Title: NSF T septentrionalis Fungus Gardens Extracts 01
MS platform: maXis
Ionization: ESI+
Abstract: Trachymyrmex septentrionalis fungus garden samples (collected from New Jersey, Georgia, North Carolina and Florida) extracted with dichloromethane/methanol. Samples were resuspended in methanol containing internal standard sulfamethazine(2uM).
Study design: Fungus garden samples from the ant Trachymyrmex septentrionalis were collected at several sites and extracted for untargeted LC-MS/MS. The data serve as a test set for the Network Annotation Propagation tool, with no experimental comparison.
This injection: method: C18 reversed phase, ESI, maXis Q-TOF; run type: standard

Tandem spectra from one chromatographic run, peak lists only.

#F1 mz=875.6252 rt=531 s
less abundant (15-50%): [286.9913 671.5380 645.5012 503.3218 504.3411 759.5820 806.5738]
abundant (above 50% of base peak): [275.1171 758.5923 502.3389]

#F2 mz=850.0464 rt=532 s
low abundance (below 15%): [276.1165 577.5158 575.4978 246.0828 808.9927 502.3281 809.0236 576.5153]
abundant (above 50% of base peak): [275.1156 808.0023]

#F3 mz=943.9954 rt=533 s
less abundant (15-50%): [747.4990 758.5751 280.2617 188.1480 745.4753 282.2684 941.7193]
abundant (above 50% of base peak): [682.6320 683.6394 806.5657]

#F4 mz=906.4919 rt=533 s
less abundant (15-50%): [758.5887 306.9827 906.4955 623.4968 758.4538 622.4823 576.5042 601.5203 511.2401]
abundant (above 50% of base peak): [305.9793]

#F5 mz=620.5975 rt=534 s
low abundance (below 15%): [393.9673 340.2733 396.0501 327.8575 336.3314 476.1885 497.3857 540.9933]
less abundant (15-50%): [365.3597]
abundant (above 50% of base peak): [364.3617]

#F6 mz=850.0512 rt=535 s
low abundance (below 15%): [276.1203 575.5004 576.5050 808.9979 246.0894 736.6157 195.1491 673.4467]
abundant (above 50% of base peak): [275.1146 808.0045]

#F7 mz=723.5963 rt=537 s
low abundance (below 15%): [480.3686 474.3907 484.3615 579.5211 442.3536]
less abundant (15-50%): [498.3806 461.3648 236.1530]
abundant (above 50% of base peak): [723.5970 460.3632]

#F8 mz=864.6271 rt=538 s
low abundance (below 15%): [283.0167 864.6263 184.1295 637.3630 736.6117 861.5362 753.5210]
less abundant (15-50%): [806.5663 290.1348]
abundant (above 50% of base peak): [289.1314]

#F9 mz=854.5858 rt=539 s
less abundant (15-50%): [576.5085 184.0761 736.6235 276.1244 737.6180 808.0039]
abundant (above 50% of base peak): [283.0187 575.5033 577.5126 275.1116]

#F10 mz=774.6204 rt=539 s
low abundance (below 15%): [185.0730 772.6032 693.9852 764.0191 186.0794 538.5085 591.5333 490.3325]
abundant (above 50% of base peak): [774.6246 184.0728]

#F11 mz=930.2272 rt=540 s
low abundance (below 15%): [361.0261]
less abundant (15-50%): [356.0684 359.0266 357.0663 373.0971 360.0306 666.6379 758.5942]
abundant (above 50% of base peak): [930.2269 355.0696]

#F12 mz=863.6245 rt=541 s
low abundance (below 15%): [747.4792 290.1342 863.6169 599.4982 623.4948 860.5060 737.6152]
less abundant (15-50%): [283.0191 806.5611]
abundant (above 50% of base peak): [289.1302]

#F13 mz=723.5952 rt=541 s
less abundant (15-50%): [498.3753 578.5264 551.5085 461.3664 514.3056 579.5168 579.3592 577.5134]
abundant (above 50% of base peak): [723.5895 460.3604]

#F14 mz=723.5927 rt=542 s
low abundance (below 15%): [236.1502 577.5093 580.3624 498.3748 500.3845]
less abundant (15-50%): [460.3650 474.3803 579.5165 578.5245]
abundant (above 50% of base peak): [723.6011]

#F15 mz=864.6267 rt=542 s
low abundance (below 15%): [864.6258 807.5922 808.5696 846.7100 623.5030 603.5251 747.5098]
less abundant (15-50%): [806.5692 290.1321]
abundant (above 50% of base peak): [289.1301]

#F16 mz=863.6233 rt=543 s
low abundance (below 15%): [806.5660 807.5827 603.5309 283.0192 623.4911 290.1353 578.5164 748.4916 747.4905]
abundant (above 50% of base peak): [289.1313]

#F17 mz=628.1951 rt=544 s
low abundance (below 15%): [303.0190]
less abundant (15-50%): [299.0615 356.0692 359.0261 285.0133 225.0424 223.0636 281.0498 357.0675]
abundant (above 50% of base peak): [355.0695]

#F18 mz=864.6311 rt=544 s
low abundance (below 15%): [807.5759 747.5082 607.3852 290.1297 808.5801 860.5229 208.0574 846.7201]
less abundant (15-50%): [806.5642]
abundant (above 50% of base peak): [289.1302]

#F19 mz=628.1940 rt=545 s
low abundance (below 15%): [281.0515]
less abundant (15-50%): [299.0604 285.0091 359.0281 223.0627 356.0709 225.0420 357.0695 300.0641]
abundant (above 50% of base peak): [355.0695]

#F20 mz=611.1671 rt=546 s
less abundant (15-50%): [359.0262 299.0645 300.0630 207.0341 371.1031 286.0175]
abundant (above 50% of base peak): [285.0088 355.0730 356.0649 223.0618]

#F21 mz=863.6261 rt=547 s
low abundance (below 15%): [623.4969 747.4825 860.5270 806.5946 863.6353 603.5281 243.1952]
less abundant (15-50%): [290.1308 283.0163]
abundant (above 50% of base peak): [289.1337]

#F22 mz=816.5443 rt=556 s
low abundance (below 15%): [184.0719 475.1805 706.5567]
less abundant (15-50%): [759.5868 671.5161 577.5260 759.6343 672.5306 575.4933]
abundant (above 50% of base peak): [758.5882]

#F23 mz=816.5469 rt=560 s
low abundance (below 15%): [564.2762 500.1453 298.2704]
less abundant (15-50%): [671.5235 759.5970 672.5232 246.0945 184.0720 263.2423]
abundant (above 50% of base peak): [758.5963]

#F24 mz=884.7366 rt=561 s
less abundant (15-50%): [290.2240 575.5154 602.4786 881.7474 671.5165 581.6274 742.4833]
abundant (above 50% of base peak): [758.5980 882.7236 289.1296]

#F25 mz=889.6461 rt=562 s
low abundance (below 15%): [887.7419 575.4938 801.5834 843.9658 355.0737]
less abundant (15-50%): [758.5934 887.5533 317.2099 886.5491]
abundant (above 50% of base peak): [289.1312]

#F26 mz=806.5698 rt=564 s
low abundance (below 15%): [602.8890 184.0863]
less abundant (15-50%): [624.5128 621.4846 625.5006 575.4986 718.4565 421.3419]
abundant (above 50% of base peak): [623.5015 747.4991]

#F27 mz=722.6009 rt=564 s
less abundant (15-50%): [579.3557 577.5190 720.5159 594.3826 579.5271]
abundant (above 50% of base peak): [722.5927 719.5126 578.5253 593.3727 327.0760]

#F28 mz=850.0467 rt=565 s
low abundance (below 15%): [285.0096 300.0612]
less abundant (15-50%): [356.0771 809.0121 359.0296 299.0601 577.5278]
abundant (above 50% of base peak): [808.0021 275.1145 355.0697]

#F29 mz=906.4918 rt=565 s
less abundant (15-50%): [306.9772 758.5876 355.0691 299.0640 737.6024 268.0057 672.5405]
abundant (above 50% of base peak): [305.9821 906.4918 736.6104]

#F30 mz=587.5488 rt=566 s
low abundance (below 15%): [279.1242 584.5989 203.1302 240.2754 264.9243 225.2150 473.2655 585.5774 237.0906]
abundant (above 50% of base peak): [587.5533]

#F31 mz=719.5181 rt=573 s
less abundant (15-50%): [576.4988 575.4997 578.5209 579.3584 453.2151 327.0798 594.3732]
abundant (above 50% of base peak): [577.5223 719.5140 593.3740]

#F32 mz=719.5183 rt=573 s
less abundant (15-50%): [593.3734 453.2254 576.5133 327.0783 579.3795 594.3792]
abundant (above 50% of base peak): [577.5224 719.5164 578.5219 575.5012]

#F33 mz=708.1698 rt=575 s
low abundance (below 15%): [286.0081 357.0708 358.0698 301.0569 563.5166]
less abundant (15-50%): [356.0657 474.3814 361.0204 359.0626]
abundant (above 50% of base peak): [708.1725]

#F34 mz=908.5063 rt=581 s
low abundance (below 15%): [906.7010 601.5045 306.9781 603.5350 626.2505]
less abundant (15-50%): [908.5142 303.9806 906.4982 355.0702]
abundant (above 50% of base peak): [305.9813]

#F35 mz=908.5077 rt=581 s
low abundance (below 15%): [603.5393 355.0669 575.5110 307.9834 286.0064 759.5899]
less abundant (15-50%): [908.5040 306.9816 906.4992]
abundant (above 50% of base peak): [305.9788]

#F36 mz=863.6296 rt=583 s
low abundance (below 15%): [772.5776 184.0732 582.2825]
less abundant (15-50%): [863.6362 290.1375 808.5876 859.5228 860.5193 809.5728]
abundant (above 50% of base peak): [289.1330]

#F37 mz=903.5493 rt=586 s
less abundant (15-50%): [284.9974 758.5910 322.0220 577.5150 303.9909]
abundant (above 50% of base peak): [305.9787 283.9965 603.5316 604.5400 268.0034]

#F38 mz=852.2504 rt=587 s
less abundant (15-50%): [299.0650 357.0692 359.0295 275.1154 808.9990 429.0887 371.0988]
abundant (above 50% of base peak): [807.9970 355.0702 356.0703]

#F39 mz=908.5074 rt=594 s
low abundance (below 15%): [306.9815 575.5100 906.4967 601.5186 306.0173 261.2213 289.9835 603.5534]
abundant (above 50% of base peak): [305.9800 908.5046]

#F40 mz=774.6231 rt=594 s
low abundance (below 15%): [184.0751 694.0041 593.3745 579.3594 563.4365 771.6159 453.2146 299.0779]
less abundant (15-50%): [719.5068]
abundant (above 50% of base peak): [774.6248]

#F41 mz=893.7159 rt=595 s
low abundance (below 15%): [575.5038 551.5178 758.6044 596.4994 290.1358 772.6263 832.6359]
less abundant (15-50%): [317.2049]
abundant (above 50% of base peak): [891.7074 893.7234]

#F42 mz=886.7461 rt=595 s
less abundant (15-50%): [578.5284 613.4791 576.4957]
abundant (above 50% of base peak): [884.7359 277.2137 886.7408 289.1333 589.4758 615.5031 575.5066]

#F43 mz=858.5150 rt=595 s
low abundance (below 15%): [283.0179 773.5859 599.4846 240.1189 617.4998 855.5847 772.5716]
less abundant (15-50%): [757.5852 685.5139]
abundant (above 50% of base peak): [858.5149]

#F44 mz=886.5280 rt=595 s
less abundant (15-50%): [589.4813 615.4919 547.2299 261.2199 598.5001 243.2095]
abundant (above 50% of base peak): [884.7272 289.1293 575.5023 613.4798]

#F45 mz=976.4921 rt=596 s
less abundant (15-50%): [625.5170 604.5428 749.5051 750.5238 974.7592 810.5918 807.5862 549.4918]
abundant (above 50% of base peak): [808.5960 809.5779]

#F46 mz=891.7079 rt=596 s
low abundance (below 15%): [617.5200 577.5170 576.5055 611.4583 615.4939 578.5246 317.2075 504.3421]
less abundant (15-50%): [289.1319]
abundant (above 50% of base peak): [891.6989]

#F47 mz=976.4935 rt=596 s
less abundant (15-50%): [750.5253 625.5217 626.5220 810.5977 241.1967 641.0039 504.3443]
abundant (above 50% of base peak): [808.5828 809.5911 749.5142]

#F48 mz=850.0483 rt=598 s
low abundance (below 15%): [275.1169 575.5082 705.4984 571.4589 809.9874 675.9781 563.9684]
less abundant (15-50%): [809.0060 355.0698]
abundant (above 50% of base peak): [808.0007]

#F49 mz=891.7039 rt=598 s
low abundance (below 15%): [573.4940 615.5037 289.1379]
less abundant (15-50%): [277.2171 617.5451 577.4998 575.4950 574.4797 590.4836]
abundant (above 50% of base peak): [891.7042]

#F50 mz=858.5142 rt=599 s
low abundance (below 15%): [480.3682 494.3409 577.5175 855.7264 742.5024 289.1454 757.5875 681.4025]
less abundant (15-50%): [856.7236]
abundant (above 50% of base peak): [858.5173]

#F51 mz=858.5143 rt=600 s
low abundance (below 15%): [685.4963 772.5689 756.5639 856.7423 575.5124 407.2760 856.4924 478.3584 855.7357]
abundant (above 50% of base peak): [858.5168]

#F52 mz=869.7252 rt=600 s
less abundant (15-50%): [533.2534 594.2783 592.2636 809.5865 277.2175 534.2589 867.7498 571.4740 869.7172]
abundant (above 50% of base peak): [593.2742]

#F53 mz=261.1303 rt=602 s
low abundance (below 15%): [199.1473 201.1097 200.0787 259.1080 219.1012 220.1139]
abundant (above 50% of base peak): [261.1306]

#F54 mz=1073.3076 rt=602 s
less abundant (15-50%): [429.0889 359.0294 356.0704 357.0666 445.1176 372.0984 360.0319 430.0901]
abundant (above 50% of base peak): [355.0698 371.0998]

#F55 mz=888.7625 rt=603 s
less abundant (15-50%): [278.2168 589.4855 289.1326]
abundant (above 50% of base peak): [613.4871 277.2186 885.7322 577.5248 576.5033 615.4942 591.4943]

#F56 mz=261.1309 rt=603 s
less abundant (15-50%): [245.1691 202.9146 201.7651]
abundant (above 50% of base peak): [174.1004 184.1055 201.9833]

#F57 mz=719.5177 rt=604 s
less abundant (15-50%): [579.3698 594.3833 576.5073 454.2334 578.5258 327.0866]
abundant (above 50% of base peak): [593.3710 719.5123 577.5172 453.2183]

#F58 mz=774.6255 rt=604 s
low abundance (below 15%): [719.5157 299.0644 184.0740 593.3752 356.0724 281.0504 720.5179 371.0987]
less abundant (15-50%): [355.0696]
abundant (above 50% of base peak): [774.6251]

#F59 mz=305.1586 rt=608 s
low abundance (below 15%): [216.8952 238.8709 286.2275 225.1933 221.1967 303.1371 217.8838 183.0330]
less abundant (15-50%): [262.1454]
abundant (above 50% of base peak): [305.1577]

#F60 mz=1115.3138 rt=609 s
less abundant (15-50%): [371.1078 299.0621 281.0510 359.0295 430.0868 431.0893 356.0704 239.0955]
abundant (above 50% of base peak): [355.0701 429.0861]

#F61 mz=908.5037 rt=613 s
low abundance (below 15%): [599.5094 355.0738 905.7701 904.5865 573.4780 574.4935]
less abundant (15-50%): [306.9800 303.9859]
abundant (above 50% of base peak): [305.9799 908.5062]

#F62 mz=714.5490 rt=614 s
low abundance (below 15%): [435.3180 695.5338 710.5995 576.5054 451.3162 378.3253]
less abundant (15-50%): [434.3099 712.5893 714.5457]
abundant (above 50% of base peak): [433.3053]

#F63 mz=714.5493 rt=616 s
low abundance (below 15%): [575.4966 711.6016 435.3212 393.3098 712.5979 695.5328 696.5286]
less abundant (15-50%): [434.3117 714.5446]
abundant (above 50% of base peak): [433.3067]

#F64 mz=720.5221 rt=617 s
less abundant (15-50%): [577.5263 461.2107 467.2290 474.3761]
abundant (above 50% of base peak): [593.3793 327.0767 579.3629 453.2154 594.3774 717.4429]

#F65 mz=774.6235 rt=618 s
low abundance (below 15%): [434.3018 714.5618 694.0096 299.0631 599.4902 772.6912]
less abundant (15-50%): [433.3082 713.5458 719.5136]
abundant (above 50% of base peak): [774.6245]

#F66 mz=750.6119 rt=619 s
low abundance (below 15%): [253.1902 734.5488 593.3630 575.5132 711.9470]
less abundant (15-50%): [378.3221 748.6098 733.5256]
abundant (above 50% of base peak): [377.3199 750.6216]

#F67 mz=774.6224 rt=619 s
low abundance (below 15%): [434.3161 719.5123 714.5505 201.1631 715.5514 693.9891]
less abundant (15-50%): [433.3093 713.5413 184.0746]
abundant (above 50% of base peak): [774.6226]

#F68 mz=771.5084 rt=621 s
less abundant (15-50%): [714.5503 184.0698 769.6633 768.6717 631.5669 767.6645 176.1014 434.3366]
abundant (above 50% of base peak): [713.5524 433.3025]

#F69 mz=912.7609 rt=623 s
less abundant (15-50%): [910.7529 305.9829 277.2169 613.4872 599.4911 597.4884 614.5046 326.2693]
abundant (above 50% of base peak): [615.4988 601.5195]

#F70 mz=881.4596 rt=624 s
low abundance (below 15%): [595.4720 606.2444]
less abundant (15-50%): [714.5397 433.3078 879.7461 607.2552 434.3051 599.5013 504.3482]
abundant (above 50% of base peak): [713.5493]

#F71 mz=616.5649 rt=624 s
low abundance (below 15%): [333.3127 191.1396 286.0156 414.4120 211.1449 368.7918]
less abundant (15-50%): [332.2977 364.3559 364.3809]
abundant (above 50% of base peak): [616.5674]

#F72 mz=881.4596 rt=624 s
low abundance (below 15%): [715.5479 879.7486 293.9817 695.5354 608.2629]
less abundant (15-50%): [433.3047 714.5484 607.2615 304.1424]
abundant (above 50% of base peak): [713.5467]

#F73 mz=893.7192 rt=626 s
low abundance (below 15%): [578.5175 613.4893 577.4946 317.1610 575.4992 601.5073]
less abundant (15-50%): [891.7098 355.0729 615.4936]
abundant (above 50% of base peak): [893.7222]

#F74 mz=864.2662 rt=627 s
less abundant (15-50%): [237.0791 356.0722 299.0613 359.0299 281.0508 429.0908 285.0065 360.0324 371.1009]
abundant (above 50% of base peak): [355.0708]

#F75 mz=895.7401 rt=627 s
less abundant (15-50%): [892.7048 613.4821 891.7109 355.0677 356.0705 616.4989]
abundant (above 50% of base peak): [893.7205 895.7384 615.4957 601.5212]

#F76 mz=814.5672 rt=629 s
low abundance (below 15%): [671.5225 537.2822 672.5284]
less abundant (15-50%): [536.2664 534.2674 759.5860 758.5864 751.5028]
abundant (above 50% of base peak): [535.2718 814.5709]

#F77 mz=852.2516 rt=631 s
low abundance (below 15%): [223.0590]
less abundant (15-50%): [299.0608 849.7488 356.0734 705.4937 371.1033 373.1085 809.0046]
abundant (above 50% of base peak): [808.0037 355.0713]

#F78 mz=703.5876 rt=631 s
low abundance (below 15%): [424.3700 603.5163 429.2162 343.0059]
less abundant (15-50%): [447.3436 377.3164 355.0703 177.1642 589.5144]
abundant (above 50% of base peak): [703.5887]

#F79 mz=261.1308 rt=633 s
low abundance (below 15%): [248.1610 217.1319 220.8662 233.1119 218.1642 222.1231 206.1074]
abundant (above 50% of base peak): [261.1305]

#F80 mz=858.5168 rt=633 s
less abundant (15-50%): [575.4988 856.7243 855.7519 277.2169 685.5024 574.4536 405.1602 600.5185 639.2783]
abundant (above 50% of base peak): [858.5277]

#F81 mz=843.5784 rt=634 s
low abundance (below 15%): [758.5844 541.4437]
less abundant (15-50%): [533.2512 564.2695 640.4188 217.0913 590.3707 577.2982]
abundant (above 50% of base peak): [843.5698 565.2818]

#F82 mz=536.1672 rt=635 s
less abundant (15-50%): [415.0381 300.0591 282.2802 344.9735 346.9720 359.0282 281.0487 283.0476 326.9629]
abundant (above 50% of base peak): [299.0631]

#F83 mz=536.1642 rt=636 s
low abundance (below 15%): [302.0630]
less abundant (15-50%): [282.2816 300.0642 281.0508 344.9753 326.9726 283.2849 341.0170 533.3281]
abundant (above 50% of base peak): [299.0603]

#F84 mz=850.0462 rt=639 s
low abundance (below 15%): [494.3961 737.6044 579.3481 371.0984 591.5033]
less abundant (15-50%): [355.0677 808.9966 705.5093 359.0228]
abundant (above 50% of base peak): [807.9993]

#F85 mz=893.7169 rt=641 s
low abundance (below 15%): [279.2297 727.6203 591.4878 808.6022]
less abundant (15-50%): [577.5153 575.5005 277.2193 263.2359]
abundant (above 50% of base peak): [891.6995 893.7206]

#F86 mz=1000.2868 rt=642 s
low abundance (below 15%): [281.0521]
less abundant (15-50%): [359.0294 429.0862 371.1002 299.0608 357.0683 430.0904 373.0948 356.0663]
abundant (above 50% of base peak): [355.0683]

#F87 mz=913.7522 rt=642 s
less abundant (15-50%): [614.4832 603.5309]
abundant (above 50% of base peak): [601.5204 910.7390 913.7410 615.4938 911.7393 613.4774 823.6468 599.5020]

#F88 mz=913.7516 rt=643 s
less abundant (15-50%): [614.4868]
abundant (above 50% of base peak): [599.5052 911.7338 601.5084 615.5051 910.7402 613.4883 277.2174 823.6384 597.4889]

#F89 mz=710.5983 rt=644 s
less abundant (15-50%): [377.3202 472.3636 708.1809 575.5009 282.2647 433.3118 447.3507 707.2926]
abundant (above 50% of base peak): [710.5983 474.3760]

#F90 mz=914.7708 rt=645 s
abundant (above 50% of base peak): [601.5252 616.5036 277.2158 599.4924 911.7264 597.4848 600.5163 603.5237 259.2071 823.6490]

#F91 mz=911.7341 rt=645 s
less abundant (15-50%): [908.5133 599.5039 597.4946 909.5204]
abundant (above 50% of base peak): [911.7338 305.9816 909.7164 277.2113 613.4811 601.5215]

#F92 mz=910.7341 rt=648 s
less abundant (15-50%): [821.6190 892.6935 578.5136 823.6345]
abundant (above 50% of base peak): [599.5020 910.7368 601.5152 577.5125 907.7334 908.4969]

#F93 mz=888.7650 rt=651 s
less abundant (15-50%): [607.2556 615.4905 589.4854 758.5909 885.7391 597.4810 599.5003]
abundant (above 50% of base peak): [277.2162 577.5266 575.5146]

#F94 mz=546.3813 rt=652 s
low abundance (below 15%): [544.5775 284.0410 428.3570 526.5239 168.0017 248.9451 311.0409 396.1862 201.8769]
abundant (above 50% of base peak): [546.3768]

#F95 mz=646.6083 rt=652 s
low abundance (below 15%): [265.2515 184.9833 531.2666 643.7085 339.2265 644.7213 645.1068 317.1609]
less abundant (15-50%): [365.3708]
abundant (above 50% of base peak): [364.3589]

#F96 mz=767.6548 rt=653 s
low abundance (below 15%): [763.6268 500.3897 498.3813 482.3707 499.3869 503.4142]
less abundant (15-50%): [502.4079 767.6479]
abundant (above 50% of base peak): [764.6372 765.6425]

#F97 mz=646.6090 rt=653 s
low abundance (below 15%): [561.3239 240.2334 362.3474 366.3626 225.0956 284.2653]
less abundant (15-50%): [365.3625 489.8391 289.0228]
abundant (above 50% of base peak): [364.3583]

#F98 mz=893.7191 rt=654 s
low abundance (below 15%): [317.2059 615.4971 613.4746 277.2168 611.4652 577.5118 597.4863]
less abundant (15-50%): [891.7054 575.5071]
abundant (above 50% of base peak): [893.7206]

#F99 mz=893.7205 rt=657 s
low abundance (below 15%): [591.4958 603.5375 277.2166 597.4816 612.4753 604.5316 599.5000]
less abundant (15-50%): [891.7051 317.2042]
abundant (above 50% of base peak): [893.7194]

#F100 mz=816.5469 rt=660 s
less abundant (15-50%): [537.2528 671.5129 813.6044 672.5214 536.2370 759.5990 365.3558 215.1431 271.0981]
abundant (above 50% of base peak): [758.5953]

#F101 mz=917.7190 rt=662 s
low abundance (below 15%): [601.5120 599.4965 617.5052 602.5106 914.7309 223.0612 317.2115]
less abundant (15-50%): [915.6978 615.4930]
abundant (above 50% of base peak): [917.7132]

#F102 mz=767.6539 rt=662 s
low abundance (below 15%): [503.4137 498.3791 500.3889 501.4062]
less abundant (15-50%): [502.4097 767.6493 763.6278 499.3803]
abundant (above 50% of base peak): [764.6364 765.6432]

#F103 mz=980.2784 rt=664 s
less abundant (15-50%): [429.0898 356.0763 503.1089 239.0934 225.0420 299.0646 919.7336 281.0525]
abundant (above 50% of base peak): [355.0722 359.0318]

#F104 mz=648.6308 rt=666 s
low abundance (below 15%): [392.3907 365.3589 282.2845 362.3542 646.6324 219.1751 281.1671 191.1743]
less abundant (15-50%): [285.2805]
abundant (above 50% of base peak): [364.3590]

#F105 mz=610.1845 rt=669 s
less abundant (15-50%): [221.0826 344.9777 400.9833 299.0594 266.9982 418.9926]
abundant (above 50% of base peak): [355.0702 356.0685 239.0926 285.0110]

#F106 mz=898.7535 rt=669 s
low abundance (below 15%): [895.6705 601.4909 613.5244 597.4733 317.2073]
less abundant (15-50%): [896.7462 894.7267 895.7259 615.4951]
abundant (above 50% of base peak): [898.7526]

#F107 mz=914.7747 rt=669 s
abundant (above 50% of base peak): [601.5190 277.2153 912.7324 615.5021 599.5024 613.4785 603.5237 783.6326 595.4653 342.3041]

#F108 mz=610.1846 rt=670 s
less abundant (15-50%): [221.0852 356.0703 357.0700 300.0580 266.9981 281.0497]
abundant (above 50% of base peak): [355.0683 285.0072 299.0649 239.0938]

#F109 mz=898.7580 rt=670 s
low abundance (below 15%): [317.2071 597.4745 618.5057 640.4489 639.4976 593.5367]
less abundant (15-50%): [894.7192 895.7266 896.7242]
abundant (above 50% of base peak): [898.7510]

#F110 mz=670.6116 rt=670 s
low abundance (below 15%): [667.5506 388.3767 175.0141 225.0549 357.2180 576.4948 575.4907]
less abundant (15-50%): [386.3343 667.7947]
abundant (above 50% of base peak): [670.6116]

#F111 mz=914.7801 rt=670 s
less abundant (15-50%): [259.2168 599.5021 912.7301 319.2591 603.5750 613.4849 601.5297 618.5564 602.5100]
abundant (above 50% of base peak): [911.7263]

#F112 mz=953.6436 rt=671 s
less abundant (15-50%): [894.7147 893.7056 899.7137 897.7554 951.7620 950.7376 349.2326 536.9877]
abundant (above 50% of base peak): [895.6779 896.6844]

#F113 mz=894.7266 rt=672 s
less abundant (15-50%): [578.5245 575.5093 601.5131 577.5149 615.5052 576.4916 339.2892]
abundant (above 50% of base peak): [894.7203 892.7139 891.7119]

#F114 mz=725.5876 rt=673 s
low abundance (below 15%): [397.3817 209.0805 225.2219 318.2191 690.6824]
less abundant (15-50%): [317.2077 723.7510 722.5914 723.6059]
abundant (above 50% of base peak): [725.5967]

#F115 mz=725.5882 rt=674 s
less abundant (15-50%): [318.2117 625.5121 722.5856 319.2186 460.3655 723.6555 723.5855 480.3928 443.3430]
abundant (above 50% of base peak): [317.2082]

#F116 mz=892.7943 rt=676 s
less abundant (15-50%): [578.5233 217.1948 603.5228 277.2126 177.1710 307.3040 293.2098]
abundant (above 50% of base peak): [575.5120 577.5267 601.5187]

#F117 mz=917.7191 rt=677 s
low abundance (below 15%): [915.7448 615.4956 914.7332 915.6837 616.5125 577.5315 319.2245 637.4673 597.4869]
abundant (above 50% of base peak): [917.7166]

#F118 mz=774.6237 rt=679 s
low abundance (below 15%): [607.4029 349.2344 355.0726 189.1609 199.0179 704.6646 719.6707 771.6759 356.0696]
abundant (above 50% of base peak): [774.6235]
